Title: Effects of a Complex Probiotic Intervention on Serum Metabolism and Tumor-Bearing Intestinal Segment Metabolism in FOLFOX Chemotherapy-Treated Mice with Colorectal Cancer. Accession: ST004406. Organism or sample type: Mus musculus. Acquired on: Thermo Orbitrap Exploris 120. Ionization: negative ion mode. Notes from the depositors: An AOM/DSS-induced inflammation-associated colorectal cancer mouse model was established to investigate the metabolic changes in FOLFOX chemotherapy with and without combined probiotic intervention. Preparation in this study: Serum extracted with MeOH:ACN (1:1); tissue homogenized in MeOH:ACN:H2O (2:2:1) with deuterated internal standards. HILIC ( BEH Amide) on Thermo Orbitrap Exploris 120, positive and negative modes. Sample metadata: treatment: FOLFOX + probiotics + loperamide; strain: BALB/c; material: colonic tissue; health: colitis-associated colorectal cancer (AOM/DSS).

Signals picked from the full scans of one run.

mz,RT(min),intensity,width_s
538.349,1.99,3.7e5,3
277.023,1.99,3.5e5,10
718.341,1.99,3.0e5,3
534.279,1.99,2.5e5,3
250.011,1.99,2.5e5,3
360.110,1.99,2.0e5,7
388.086,1.99,1.7e5,3
393.197,1.99,1.6e5,4
270.108,1.99,1.5e5,4
169.061,1.99,1.5e5,7
273.170,1.99,1.3e5,7
299.072,1.99,1.3e5,8
462.297,2.01,1.3e6,4
89.020,2.01,1.2e6,4
171.040,2.01,4.2e5,18
261.045,2.01,4.0e5,9
549.290,2.01,3.1e5,3
255.042,2.01,2.2e5,11
620.129,2.01,2.0e5,11
136.891,2.01,1.7e5,13
346.043,2.01,1.6e5,13
380.140,2.01,1.6e5,3
158.061,2.01,1.5e5,6
194.056,2.01,1.4e5,18
79.957,2.02,8.6e5,14
706.377,2.02,5.7e5,3
501.293,2.02,4.3e5,3
174.001,2.02,4.1e5,10
259.129,2.02,3.3e5,2
389.289,2.02,2.1e5,38
98.029,2.02,1.8e5,24
275.057,2.02,1.6e5,7
636.103,2.02,1.6e5,7
315.084,2.03,5.1e5,3
240.098,2.03,4.5e5,11
523.274,2.03,4.4e5,3
365.049,2.03,3.8e5,7
424.245,2.03,3.4e5,3
512.334,2.03,3.4e5,3
539.248,2.03,3.2e5,3
